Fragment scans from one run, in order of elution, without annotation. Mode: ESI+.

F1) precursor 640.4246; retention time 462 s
90.9764 / 10, 93.9519 / 9, 186.1231 / 17, 226.9546 / 18, 247.1487 / 11, 343.2206 / 10, 350.7730 / 12, 390.2709 / 9, 433.3279 / 10, 437.3128 / 10, 521.3741 / 9, 529.3633 / 11, 604.7775 / 14, 606.0292 / 15, 636.3311 / 10, 636.4526 / 9, 637.4395 / 12, 640.4242 / 100

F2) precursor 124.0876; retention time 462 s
83.0601 / 11, 124.0866 / 100

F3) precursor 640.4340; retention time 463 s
97.0774 / 9, 161.0141 / 7, 175.1370 / 9, 226.9600 / 18, 227.2417 / 8, 231.1587 / 11, 236.1544 / 8, 243.0123 / 7, 253.1805 / 9, 302.2093 / 7, 305.1556 / 8, 471.7485 / 8, 519.3585 / 7, 561.3748 / 10, 576.4197 / 8, 634.8851 / 7, 638.4283 / 13, 640.4289 / 100

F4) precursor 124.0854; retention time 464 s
83.0571 / 3, 124.0870 / 100

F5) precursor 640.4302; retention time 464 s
115.0660 / 9, 164.9257 / 8, 175.1303 / 14, 222.8937 / 8, 231.0961 / 8, 245.0272 / 8, 274.2056 / 15, 311.2930 / 10, 487.2980 / 9, 504.3743 / 8, 556.2806 / 10, 576.6622 / 10, 590.8796 / 8, 621.4187 / 8, 637.4550 / 11, 637.4967 / 13, 638.9211 / 11, 640.4326 / 100

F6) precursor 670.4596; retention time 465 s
117.0923 / 8, 173.0207 / 4, 186.1227 / 4, 273.1868 / 4, 325.1758 / 4, 355.1310 / 3, 382.9493 / 3, 425.2186 / 4, 437.1889 / 4, 443.1880 / 3, 472.9189 / 4, 556.7720 / 3, 563.3852 / 6, 600.3539 / 4, 652.4318 / 3, 668.0018 / 6, 668.5161 / 6, 670.4571 / 100

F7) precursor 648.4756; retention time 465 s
117.0870 / 5, 121.0290 / 5, 125.1327 / 3, 137.1093 / 8, 139.0768 / 4, 158.9618 / 6, 203.0652 / 5, 215.1437 / 4, 233.1725 / 4, 244.8651 / 5, 267.9489 / 3, 292.8904 / 3, 337.1053 / 100, 338.1085 / 15, 549.4866 / 3, 645.3990 / 5, 646.4072 / 6, 646.4761 / 4

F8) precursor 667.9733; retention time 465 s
87.0454 / 54, 117.0898 / 100, 175.1335 / 88, 185.8812 / 54, 205.9136 / 52, 211.0949 / 77, 233.1277 / 52, 236.9607 / 65, 330.8353 / 73, 357.1790 / 71, 365.1435 / 65, 560.2618 / 56, 664.3563 / 56, 664.5991 / 60, 665.3531 / 56, 665.4378 / 94, 665.4744 / 98, 667.9792 / 83

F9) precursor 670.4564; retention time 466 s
117.0901 / 3, 175.1305 / 3, 195.1442 / 3, 201.1625 / 2, 226.9444 / 3, 242.9869 / 3, 273.1543 / 2, 273.1896 / 2, 283.2667 / 3, 337.1064 / 3, 388.8524 / 2, 472.0613 / 3, 485.9619 / 4, 667.5113 / 4, 667.9750 / 6, 668.0156 / 2, 668.4696 / 5, 670.4561 / 100

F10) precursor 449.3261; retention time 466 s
80.9489 / 6, 97.1030 / 8, 128.9535 / 6, 135.9996 / 7, 151.0754 / 6, 165.0900 / 7, 264.9350 / 8, 296.2522 / 8, 320.2714 / 6, 368.1651 / 7, 381.2873 / 8, 382.7452 / 6, 392.2078 / 5, 408.2271 / 7, 431.3471 / 10, 436.9691 / 7, 447.2849 / 9, 449.3272 / 100

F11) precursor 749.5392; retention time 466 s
158.9610 / 6, 159.9663 / 7, 183.0952 / 6, 241.1595 / 6, 337.0979 / 11, 365.3543 / 5, 385.2327 / 8, 422.2893 / 6, 433.3043 / 7, 549.3756 / 6, 581.1960 / 7, 680.8584 / 6, 711.9659 / 7, 743.4014 / 7, 745.1847 / 5, 746.5506 / 6, 747.4850 / 7, 749.5367 / 100

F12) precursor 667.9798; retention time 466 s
116.9586 / 58, 132.9874 / 52, 163.0751 / 62, 171.1215 / 54, 177.0157 / 76, 213.0808 / 70, 233.1281 / 50, 288.1100 / 62, 307.8593 / 56, 309.2305 / 50, 315.2360 / 58, 351.8104 / 50, 362.7610 / 64, 431.2740 / 56, 527.3841 / 60, 604.4921 / 80, 664.4305 / 100, 665.4944 / 80

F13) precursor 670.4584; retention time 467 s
81.0325 / 2, 117.0912 / 3, 118.1046 / 3, 133.0921 / 2, 157.1274 / 2, 203.1063 / 2, 312.8553 / 2, 358.1359 / 2, 401.2310 / 3, 485.7933 / 2, 621.4124 / 2, 625.3313 / 2, 627.4091 / 2, 659.4633 / 2, 667.1957 / 2, 667.9887 / 5, 668.4835 / 5, 670.4569 / 100

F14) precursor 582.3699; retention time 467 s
87.0439 / 19, 133.0995 / 6, 173.0780 / 6, 229.1432 / 6, 272.1288 / 6, 283.8339 / 7, 413.2229 / 6, 453.2245 / 6, 488.7657 / 6, 515.2606 / 5, 536.6584 / 7, 560.3348 / 6, 561.8291 / 10, 569.8667 / 6, 579.8956 / 9, 580.3912 / 10, 580.8548 / 6, 582.3698 / 100

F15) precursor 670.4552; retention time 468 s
117.0933 / 4, 123.1194 / 2, 175.1313 / 3, 302.2056 / 3, 311.2903 / 2, 325.2014 / 2, 390.2523 / 2, 429.2736 / 2, 443.3095 / 2, 486.3429 / 1, 554.0955 / 2, 640.6994 / 2, 659.9670 / 3, 662.4594 / 2, 667.4567 / 2, 667.9752 / 6, 668.5393 / 2, 670.4573 / 100

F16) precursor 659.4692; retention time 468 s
117.0897 / 94, 142.9460 / 24, 175.1327 / 36, 176.1365 / 32, 186.1192 / 64, 215.1454 / 64, 233.1760 / 63, 244.1649 / 100, 337.1011 / 43, 360.7286 / 34, 387.1674 / 23, 446.1351 / 24, 488.8916 / 23, 563.3741 / 29, 656.4438 / 48, 656.4802 / 28, 656.5391 / 24, 657.4304 / 32

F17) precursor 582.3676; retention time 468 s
87.0448 / 24, 89.0643 / 3, 197.1118 / 2, 200.1155 / 2, 229.1398 / 2, 261.1713 / 2, 287.1874 / 3, 352.1538 / 2, 352.8417 / 2, 513.5023 / 2, 559.3617 / 8, 559.8727 / 5, 572.6329 / 2, 579.4242 / 2, 579.8871 / 8, 580.0616 / 2, 580.3914 / 8, 582.3694 / 100

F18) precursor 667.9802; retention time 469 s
87.0464 / 19, 117.0935 / 27, 173.1370 / 15, 175.1311 / 23, 205.7724 / 15, 215.1408 / 13, 273.1852 / 22, 293.7077 / 15, 331.2343 / 15, 371.2393 / 17, 447.2881 / 18, 532.3795 / 13, 563.3659 / 23, 648.4343 / 14, 659.4677 / 46, 664.4677 / 20, 665.4247 / 16, 667.9791 / 100

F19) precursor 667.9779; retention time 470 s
117.0911 / 66, 128.9458 / 28, 133.0878 / 27, 175.1322 / 48, 186.1247 / 30, 200.9540 / 38, 244.1645 / 27, 262.0147 / 33, 302.2065 / 42, 340.2350 / 58, 464.9367 / 30, 640.3821 / 32, 659.4629 / 53, 659.9802 / 53, 664.4814 / 47, 665.4371 / 41, 665.9883 / 34, 667.9784 / 100

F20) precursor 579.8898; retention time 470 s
85.0943 / 28, 87.0287 / 21, 87.0438 / 100, 131.0911 / 25, 166.0617 / 20, 200.1115 / 20, 279.2016 / 28, 287.1901 / 30, 427.2887 / 20, 490.2979 / 20, 515.0257 / 28, 515.9843 / 20, 537.3547 / 33, 557.3002 / 33, 557.5079 / 24, 559.3732 / 65, 577.4064 / 38, 579.8931 / 30

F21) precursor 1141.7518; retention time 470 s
347.1095 / 6, 398.2348 / 6, 521.9244 / 6, 545.2902 / 7, 545.3824 / 6, 642.7860 / 5, 651.6005 / 6, 662.0481 / 7, 678.6628 / 7, 799.0050 / 6, 826.5672 / 6, 830.4619 / 6, 916.6942 / 7, 1079.3325 / 6, 1095.7096 / 9, 1118.8170 / 6, 1137.7677 / 12, 1141.7476 / 100

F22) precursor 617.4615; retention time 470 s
87.0456 / 14, 115.0735 / 5, 160.0214 / 5, 183.8827 / 7, 337.0978 / 11, 405.3514 / 5, 429.9248 / 5, 437.2597 / 6, 462.7593 / 5, 515.3210 / 6, 540.0139 / 11, 573.1146 / 5, 582.3657 / 5, 615.3320 / 5, 615.4005 / 9, 615.4870 / 6, 615.5894 / 9, 617.4554 / 100

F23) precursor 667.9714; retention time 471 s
87.0430 / 53, 117.0930 / 63, 215.1414 / 89, 244.1620 / 46, 273.1830 / 100, 291.2226 / 40, 300.7293 / 47, 302.2127 / 46, 302.7062 / 56, 371.2508 / 57, 436.8700 / 61, 509.3340 / 42, 533.3789 / 42, 633.4727 / 47, 659.4940 / 58, 665.8500 / 44, 666.4155 / 60, 666.4673 / 40

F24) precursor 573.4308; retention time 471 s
131.0897 / 4, 167.0280 / 5, 176.1370 / 4, 179.1059 / 4, 181.0155 / 4, 183.1341 / 7, 200.1224 / 5, 229.1259 / 4, 257.0329 / 12, 261.1761 / 4, 337.1013 / 6, 365.1315 / 6, 442.3015 / 5, 509.3967 / 4, 570.4642 / 6, 571.4274 / 5, 571.8250 / 5, 573.4314 / 100

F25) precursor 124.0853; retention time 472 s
83.0626 / 3, 115.9643 / 2, 116.9702 / 3, 124.0868 / 100

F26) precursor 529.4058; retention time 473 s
80.9463 / 4, 147.1114 / 3, 212.9876 / 4, 299.2082 / 3, 347.1385 / 3, 372.9525 / 4, 389.3166 / 3, 462.6628 / 3, 484.7458 / 3, 486.8053 / 3, 493.4585 / 4, 511.3384 / 4, 518.1703 / 5, 523.7841 / 4, 526.8400 / 3, 527.3170 / 3, 527.3906 / 9, 529.4079 / 100

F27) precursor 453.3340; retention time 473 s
127.0167 / 6, 135.1095 / 6, 147.1038 / 6, 150.0991 / 7, 163.1458 / 6, 164.9369 / 6, 231.2087 / 6, 252.8692 / 6, 258.1558 / 6, 297.2559 / 6, 325.2179 / 7, 351.2034 / 6, 368.3687 / 6, 407.3111 / 5, 437.3341 / 8, 451.1816 / 7, 451.3005 / 13, 453.3302 / 100

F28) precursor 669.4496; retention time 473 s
80.9450 / 9, 135.0056 / 10, 215.1386 / 8, 243.1441 / 11, 273.1889 / 8, 320.8326 / 9, 329.2286 / 13, 331.2169 / 12, 397.2368 / 8, 414.2292 / 8, 563.3659 / 10, 615.5090 / 8, 665.4478 / 9, 666.5833 / 12, 666.7614 / 9, 667.4729 / 22, 667.9297 / 14, 669.4474 / 100

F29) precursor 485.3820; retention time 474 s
89.0600 / 4, 100.0845 / 5, 137.1313 / 4, 148.0307 / 4, 164.9327 / 3, 200.1674 / 4, 200.9095 / 3, 204.9241 / 3, 225.0636 / 4, 226.9406 / 4, 264.8575 / 3, 281.0364 / 4, 290.9723 / 4, 300.8030 / 3, 350.0953 / 3, 482.2646 / 4, 483.3403 / 6, 485.3793 / 100

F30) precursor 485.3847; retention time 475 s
107.9643 / 8, 128.9504 / 8, 129.9882 / 5, 158.9625 / 6, 175.1072 / 7, 177.1656 / 7, 184.8929 / 5, 184.9798 / 5, 186.8860 / 7, 236.2011 / 6, 239.2363 / 6, 352.9016 / 8, 370.1813 / 6, 420.7878 / 12, 420.9628 / 6, 465.3586 / 7, 483.3528 / 20, 485.3809 / 100

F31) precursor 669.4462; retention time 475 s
137.1006 / 9, 140.0690 / 15, 147.1001 / 9, 164.9306 / 10, 174.1005 / 12, 198.9606 / 10, 233.0405 / 11, 280.0732 / 10, 311.2771 / 11, 399.3136 / 11, 429.2749 / 11, 658.4865 / 12, 659.4650 / 10, 667.0779 / 11, 667.4020 / 13, 667.4551 / 30, 667.7585 / 14, 669.4521 / 100

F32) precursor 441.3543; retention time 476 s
90.9792 / 8, 125.0977 / 7, 129.0528 / 6, 166.1282 / 7, 175.1458 / 10, 189.0487 / 7, 238.9050 / 11, 302.1046 / 7, 333.2610 / 6, 341.2495 / 7, 379.0793 / 6, 405.3211 / 10, 419.2505 / 6, 422.0534 / 6, 425.3415 / 8, 439.3160 / 14, 439.3532 / 18, 441.3548 / 100

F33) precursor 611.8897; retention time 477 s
81.0366 / 10, 111.0823 / 9, 173.0758 / 7, 202.9657 / 11, 226.9506 / 11, 243.9487 / 8, 261.1712 / 8, 299.0730 / 10, 308.1727 / 10, 426.3383 / 14, 564.5592 / 9, 588.8769 / 16, 608.9094 / 45, 609.3412 / 12, 609.4037 / 13, 609.9187 / 10, 610.3037 / 10, 611.8899 / 100

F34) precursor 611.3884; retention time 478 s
87.0441 / 14, 173.0780 / 5, 200.0923 / 3, 200.1198 / 5, 203.1234 / 3, 203.1480 / 3, 213.1271 / 3, 229.1378 / 4, 258.1705 / 3, 337.1066 / 4, 429.2891 / 3, 455.8229 / 3, 588.3882 / 4, 608.7340 / 3, 608.9105 / 10, 609.3431 / 9, 609.4111 / 11, 611.3894 / 100

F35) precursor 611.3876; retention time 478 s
81.0309 / 6, 87.0434 / 11, 200.1245 / 2, 200.9443 / 4, 203.1290 / 4, 258.1702 / 3, 261.1302 / 3, 261.1698 / 3, 337.1048 / 3, 425.3462 / 2, 553.2468 / 3, 571.3536 / 2, 588.3768 / 3, 588.8885 / 3, 608.9061 / 6, 609.3479 / 4, 609.4037 / 8, 611.3906 / 100

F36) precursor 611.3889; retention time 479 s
87.0434 / 7, 88.0479 / 2, 173.0739 / 2, 178.1338 / 2, 184.8828 / 2, 229.1249 / 2, 258.1664 / 2, 283.2605 / 2, 401.2478 / 2, 425.3341 / 2, 459.3249 / 2, 524.8322 / 2, 588.3699 / 2, 588.8851 / 2, 608.9103 / 5, 609.3376 / 4, 609.4137 / 8, 611.3887 / 100

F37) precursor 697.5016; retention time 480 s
81.0309 / 29, 117.0919 / 100, 164.9243 / 18, 175.1338 / 40, 215.1505 / 26, 244.1658 / 20, 258.0737 / 15, 282.1954 / 16, 331.2247 / 15, 337.0985 / 37, 447.2832 / 18, 655.8549 / 17, 671.8333 / 17, 688.4864 / 24, 695.4554 / 25, 695.5092 / 18, 695.9936 / 17, 697.4984 / 36

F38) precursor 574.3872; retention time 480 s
83.0846 / 5, 87.0483 / 5, 98.0072 / 5, 169.0515 / 6, 177.1196 / 6, 177.1661 / 6, 184.8886 / 9, 232.9397 / 7, 249.9243 / 8, 286.8411 / 7, 293.2076 / 7, 334.1219 / 5, 363.9858 / 7, 505.3421 / 5, 507.3544 / 5, 527.8546 / 6, 571.8205 / 5, 574.3835 / 100

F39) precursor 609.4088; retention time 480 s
81.0327 / 37, 87.0438 / 49, 115.9680 / 35, 130.0974 / 42, 255.1527 / 35, 258.1659 / 54, 337.1004 / 54, 365.1122 / 40, 494.8562 / 35, 551.2971 / 34, 552.9071 / 36, 560.8652 / 54, 593.3814 / 49, 601.8723 / 37, 606.4246 / 64, 607.3909 / 59, 607.4380 / 53, 609.4047 / 100

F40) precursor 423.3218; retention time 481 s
90.9737 / 7, 133.1044 / 3, 148.1187 / 4, 148.9357 / 3, 195.1167 / 4, 198.9972 / 4, 203.0437 / 6, 221.0404 / 4, 226.9489 / 4, 227.0721 / 4, 267.1685 / 6, 353.0589 / 6, 365.1858 / 4, 407.3351 / 4, 409.3393 / 6, 421.2291 / 13, 421.3482 / 7, 423.3266 / 100

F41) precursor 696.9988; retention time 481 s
117.0921 / 49, 118.0909 / 16, 186.1185 / 24, 255.0667 / 16, 302.7163 / 29, 313.2036 / 23, 321.1921 / 14, 331.7338 / 15, 337.1059 / 38, 445.2746 / 26, 561.3452 / 15, 563.3698 / 15, 631.7980 / 14, 689.4743 / 16, 694.5047 / 17, 695.3018 / 14, 695.4647 / 21, 697.0026 / 100

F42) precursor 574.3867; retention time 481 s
87.0398 / 5, 163.0986 / 8, 200.1354 / 11, 203.1274 / 5, 226.9521 / 8, 257.0375 / 7, 258.1532 / 6, 283.2045 / 6, 285.2657 / 6, 372.7989 / 7, 384.9381 / 6, 397.3743 / 7, 459.3146 / 9, 496.8549 / 9, 508.3392 / 10, 509.3080 / 8, 571.8789 / 6, 574.3862 / 100

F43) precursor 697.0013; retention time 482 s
81.0332 / 31, 117.0898 / 69, 175.1266 / 46, 186.1265 / 24, 215.1452 / 31, 218.9238 / 24, 244.1699 / 59, 251.1697 / 38, 273.1885 / 42, 274.1779 / 31, 302.1925 / 25, 313.1956 / 28, 485.2528 / 29, 688.9987 / 44, 690.2767 / 27, 693.4235 / 34, 695.4872 / 43, 696.9971 / 100

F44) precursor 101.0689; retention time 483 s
83.0852 / 5, 89.0034 / 4, 98.0068 / 11, 101.0710 / 100

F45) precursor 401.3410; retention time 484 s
143.0783 / 8, 147.1155 / 9, 163.1140 / 8, 163.1449 / 8, 169.1056 / 8, 179.0814 / 8, 183.1151 / 8, 197.0387 / 9, 199.1479 / 8, 219.0818 / 8, 241.1727 / 10, 255.1684 / 8, 257.2276 / 8, 259.1505 / 7, 272.2033 / 7, 337.0593 / 12, 399.3115 / 65, 401.3455 / 100

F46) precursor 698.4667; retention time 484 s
117.0932 / 8, 150.9300 / 8, 176.1411 / 8, 186.9108 / 10, 226.9430 / 10, 233.1757 / 11, 302.2102 / 26, 313.2009 / 9, 332.2098 / 8, 337.1008 / 28, 362.9339 / 8, 430.2739 / 14, 435.4379 / 8, 497.4524 / 9, 637.9040 / 8, 695.9958 / 9, 696.4362 / 12, 698.4688 / 100

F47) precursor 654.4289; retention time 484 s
80.9484 / 7, 132.9872 / 7, 175.0405 / 7, 184.8909 / 8, 185.1139 / 7, 226.9597 / 7, 227.0810 / 6, 252.8732 / 6, 297.3020 / 9, 337.1031 / 100, 338.0988 / 18, 339.1148 / 7, 341.9991 / 8, 360.1448 / 7, 606.6450 / 6, 651.4346 / 14, 652.4466 / 14, 654.4218 / 25

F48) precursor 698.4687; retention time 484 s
117.0921 / 10, 186.1301 / 5, 226.9496 / 8, 273.1913 / 6, 337.1056 / 34, 371.2325 / 6, 403.2487 / 8, 424.8195 / 7, 430.9079 / 6, 443.2485 / 5, 503.3098 / 5, 505.3134 / 5, 675.4893 / 6, 687.4706 / 5, 688.9951 / 8, 696.4853 / 11, 696.5477 / 7, 698.4692 / 100

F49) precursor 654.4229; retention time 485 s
81.0292 / 4, 99.0922 / 5, 184.8848 / 4, 209.1209 / 4, 253.1367 / 4, 269.1694 / 6, 337.0522 / 4, 337.1041 / 100, 338.0677 / 4, 338.1075 / 30, 339.0949 / 4, 374.1926 / 4, 395.2164 / 5, 417.2394 / 5, 483.9038 / 5, 651.4660 / 8, 652.4388 / 7, 654.4171 / 12

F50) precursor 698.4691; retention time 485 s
159.0029 / 9, 175.1238 / 9, 184.0751 / 10, 216.9232 / 12, 243.1647 / 8, 244.1684 / 11, 289.2081 / 9, 291.2238 / 10, 507.3373 / 10, 521.3531 / 9, 545.3522 / 9, 563.3436 / 9, 633.8106 / 9, 694.4605 / 15, 695.0421 / 10, 695.4737 / 12, 696.4385 / 12, 698.4753 / 100

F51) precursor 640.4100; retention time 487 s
81.0331 / 3, 87.0443 / 13, 138.1390 / 1, 172.1204 / 2, 191.0697 / 1, 200.1191 / 4, 203.1270 / 5, 258.1553 / 2, 283.2661 / 2, 311.2965 / 3, 337.1014 / 3, 377.2441 / 2, 402.9638 / 2, 437.2543 / 1, 589.3032 / 2, 637.9348 / 11, 638.4371 / 5, 640.4105 / 100

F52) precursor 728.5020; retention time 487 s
117.0932 / 9, 165.9302 / 3, 273.1840 / 5, 292.8157 / 3, 315.1934 / 4, 337.1095 / 3, 365.1339 / 5, 445.2783 / 3, 685.4451 / 3, 717.9813 / 3, 724.6127 / 8, 725.6102 / 11, 725.9760 / 7, 726.0273 / 5, 726.1314 / 3, 726.5121 / 14, 726.5721 / 7, 728.4983 / 100

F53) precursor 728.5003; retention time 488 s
99.0574 / 2, 117.0896 / 6, 175.1340 / 5, 186.1254 / 3, 221.8220 / 2, 228.8145 / 2, 244.1674 / 3, 337.1030 / 2, 365.1314 / 4, 389.2548 / 2, 415.1825 / 3, 686.4333 / 2, 724.5914 / 3, 725.6113 / 6, 726.0305 / 8, 726.5248 / 6, 726.5700 / 2, 728.4985 / 100

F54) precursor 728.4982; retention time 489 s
81.0335 / 1, 87.0402 / 1, 117.0898 / 3, 233.1689 / 3, 244.1647 / 4, 268.9671 / 2, 331.7067 / 1, 338.1107 / 1, 365.1298 / 1, 429.2795 / 2, 686.4631 / 1, 724.6086 / 2, 725.4937 / 1, 725.5417 / 1, 725.5961 / 1, 726.0191 / 7, 726.5190 / 5, 728.4991 / 100

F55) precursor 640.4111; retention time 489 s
87.0453 / 7, 176.1350 / 2, 200.1231 / 5, 203.1311 / 2, 244.1621 / 2, 271.1455 / 2, 288.1496 / 2, 325.1959 / 2, 359.7658 / 2, 475.2918 / 2, 589.8418 / 2, 605.3977 / 2, 617.3918 / 2, 637.3943 / 2, 637.9336 / 10, 638.4315 / 11, 638.6227 / 2, 640.4095 / 100

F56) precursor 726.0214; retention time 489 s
81.0325 / 21, 87.0441 / 12, 117.0907 / 12, 157.1213 / 9, 175.1274 / 17, 186.1229 / 18, 215.1494 / 18, 233.1673 / 13, 244.1756 / 13, 329.1982 / 15, 337.1027 / 11, 679.4649 / 12, 717.5137 / 12, 718.0000 / 16, 723.4901 / 19, 723.6013 / 100, 724.4914 / 12, 726.0202 / 63

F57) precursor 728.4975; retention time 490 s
117.0892 / 2, 137.1006 / 1, 175.1344 / 3, 184.8848 / 1, 233.1751 / 2, 273.1909 / 1, 337.1098 / 1, 365.1511 / 1, 570.8234 / 1, 724.6016 / 1, 725.5093 / 1, 725.6079 / 2, 725.8342 / 1, 726.0241 / 10, 726.1684 / 1, 726.5305 / 6, 726.9609 / 1, 728.4998 / 100

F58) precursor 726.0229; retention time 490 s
186.1262 / 21, 233.1805 / 27, 249.0881 / 14, 331.2283 / 19, 337.1011 / 14, 365.1288 / 14, 386.8125 / 16, 389.2433 / 15, 429.2701 / 16, 563.3470 / 12, 626.9839 / 12, 717.5019 / 19, 717.5483 / 18, 718.5181 / 15, 723.3799 / 19, 723.4824 / 25, 723.6019 / 47, 726.0230 / 100

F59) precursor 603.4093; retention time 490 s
99.0805 / 5, 125.0947 / 3, 157.1201 / 3, 162.8863 / 3, 162.9167 / 5, 180.9131 / 4, 185.0776 / 3, 215.1693 / 3, 217.1417 / 3, 239.1454 / 3, 270.8682 / 3, 336.9286 / 3, 337.1125 / 5, 346.7894 / 3, 506.1893 / 4, 600.3950 / 4, 601.4542 / 6, 603.4128 / 100

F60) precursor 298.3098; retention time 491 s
90.9785 / 12, 182.8961 / 6, 184.8871 / 10, 185.8866 / 6, 216.1235 / 12, 231.1041 / 7, 234.0130 / 5, 252.8823 / 13, 253.9031 / 5, 257.1355 / 5, 282.1127 / 6, 282.1377 / 6, 296.3024 / 10, 298.3070 / 100

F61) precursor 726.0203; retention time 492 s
101.0957 / 27, 117.0882 / 100, 175.1343 / 32, 176.1353 / 45, 186.1260 / 38, 233.1744 / 75, 244.1731 / 25, 273.1867 / 80, 291.2156 / 51, 302.2168 / 61, 331.2080 / 44, 337.1274 / 25, 389.2599 / 39, 563.3907 / 28, 717.4963 / 44, 722.5768 / 25, 723.5883 / 28, 724.4711 / 48

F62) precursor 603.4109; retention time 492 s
80.9501 / 3, 87.0451 / 3, 99.0824 / 7, 103.0137 / 3, 132.9852 / 3, 173.1309 / 2, 186.9131 / 3, 204.0630 / 3, 276.9881 / 3, 311.0074 / 3, 336.9237 / 2, 455.6768 / 2, 474.6551 / 3, 581.0414 / 4, 595.9796 / 3, 600.9462 / 3, 601.4562 / 5, 603.4130 / 100

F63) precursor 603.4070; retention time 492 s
99.0815 / 4, 135.0002 / 5, 146.9889 / 5, 177.1163 / 4, 184.8887 / 6, 226.9480 / 5, 270.1363 / 4, 338.0715 / 5, 351.2470 / 5, 359.0367 / 5, 454.8817 / 6, 533.9426 / 5, 562.3372 / 7, 581.1718 / 5, 582.0772 / 7, 600.0650 / 6, 600.4246 / 7, 603.4111 / 100

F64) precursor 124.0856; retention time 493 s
83.0625 / 4, 84.0496 / 3, 107.0590 / 2, 115.9621 / 2, 124.0866 / 100

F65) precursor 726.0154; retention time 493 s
117.0910 / 33, 175.1335 / 22, 186.1266 / 16, 214.1326 / 12, 226.9498 / 23, 233.1746 / 15, 337.1136 / 20, 337.2473 / 10, 389.7746 / 11, 495.8650 / 11, 667.3341 / 11, 685.4364 / 10, 717.4948 / 17, 722.6005 / 26, 723.3787 / 15, 723.6049 / 21, 724.4796 / 19, 726.0228 / 100

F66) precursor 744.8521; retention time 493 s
80.9459 / 13, 101.0723 / 13, 117.0927 / 30, 157.1077 / 13, 170.9647 / 12, 197.1510 / 11, 354.9016 / 12, 438.2775 / 13, 447.2896 / 12, 563.4027 / 13, 574.8791 / 16, 719.9846 / 11, 737.7830 / 15, 738.0397 / 13, 738.1984 / 19, 742.6786 / 12, 743.1978 / 17, 744.8451 / 100

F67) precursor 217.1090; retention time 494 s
80.9485 / 100, 148.9958 / 35, 153.9372 / 30, 156.1357 / 22, 159.0985 / 35, 174.9498 / 24

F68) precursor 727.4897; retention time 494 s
117.0903 / 8, 175.1347 / 8, 215.1425 / 8, 233.1719 / 5, 244.1652 / 9, 273.1802 / 4, 337.1070 / 8, 365.1371 / 4, 366.8989 / 5, 388.8207 / 4, 431.3447 / 4, 445.2788 / 5, 505.3575 / 5, 718.0536 / 5, 725.0112 / 11, 725.1821 / 5, 725.4937 / 15, 727.4903 / 100

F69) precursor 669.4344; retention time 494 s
123.0951 / 8, 184.8866 / 9, 203.1032 / 6, 283.2661 / 12, 295.1393 / 7, 305.3734 / 7, 356.1487 / 6, 373.2143 / 6, 384.7626 / 7, 445.2728 / 8, 568.8302 / 7, 665.9714 / 6, 666.7672 / 8, 666.9638 / 20, 667.4016 / 11, 667.4565 / 19, 667.7954 / 8, 669.4302 / 100

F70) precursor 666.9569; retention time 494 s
87.0473 / 32, 128.9544 / 38, 200.1293 / 50, 229.1453 / 30, 258.1619 / 31, 264.9398 / 30, 283.2606 / 38, 285.2093 / 30, 337.1014 / 31, 350.8828 / 29, 424.7265 / 29, 446.8814 / 30, 599.4271 / 71, 611.0736 / 31, 649.2172 / 44, 663.4623 / 50, 665.4470 / 100, 666.9550 / 51

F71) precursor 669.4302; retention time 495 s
87.0440 / 9, 142.1300 / 2, 200.1233 / 3, 229.1423 / 3, 316.2129 / 2, 599.4308 / 5, 599.5084 / 2, 600.4343 / 5, 621.4010 / 2, 646.4305 / 3, 666.3892 / 3, 666.6118 / 2, 666.9485 / 11, 667.0988 / 2, 667.4536 / 7, 667.5220 / 2, 667.7828 / 2, 669.4315 / 100

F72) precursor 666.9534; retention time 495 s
87.0429 / 86, 88.0494 / 62, 117.0976 / 34, 158.9616 / 61, 226.9585 / 36, 258.1713 / 40, 311.2903 / 59, 422.2603 / 50, 460.9214 / 41, 479.3705 / 32, 599.4215 / 100, 600.4469 / 38, 634.8466 / 41, 646.9250 / 82, 647.4633 / 40, 664.4777 / 35, 664.6235 / 37, 666.9515 / 92

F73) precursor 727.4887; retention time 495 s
137.1119 / 7, 175.1327 / 6, 215.1552 / 6, 301.1986 / 6, 337.1034 / 6, 365.1472 / 4, 447.2932 / 5, 448.3020 / 5, 490.9279 / 4, 505.3520 / 6, 661.4417 / 6, 669.8264 / 5, 685.4532 / 6, 717.4899 / 5, 724.3965 / 4, 725.4709 / 12, 725.8329 / 10, 727.4894 / 100

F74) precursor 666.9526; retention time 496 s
87.0432 / 52, 135.0025 / 15, 180.0446 / 21, 200.1189 / 18, 203.1312 / 18, 226.9554 / 23, 337.1052 / 19, 346.7871 / 23, 362.9259 / 18, 371.2479 / 19, 489.3225 / 18, 599.4380 / 38, 616.8283 / 17, 646.9165 / 17, 663.4222 / 17, 663.4495 / 19, 664.9688 / 16, 666.9546 / 100

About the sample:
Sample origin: Homo sapiens
Acquired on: maXis
Preparation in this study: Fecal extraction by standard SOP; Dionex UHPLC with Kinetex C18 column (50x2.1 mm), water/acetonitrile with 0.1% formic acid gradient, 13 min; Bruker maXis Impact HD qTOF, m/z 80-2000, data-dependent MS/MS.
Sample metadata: material: feces
Study: Danone fermentation study
Keywords: fecal, fermentation, fermented foods
Repository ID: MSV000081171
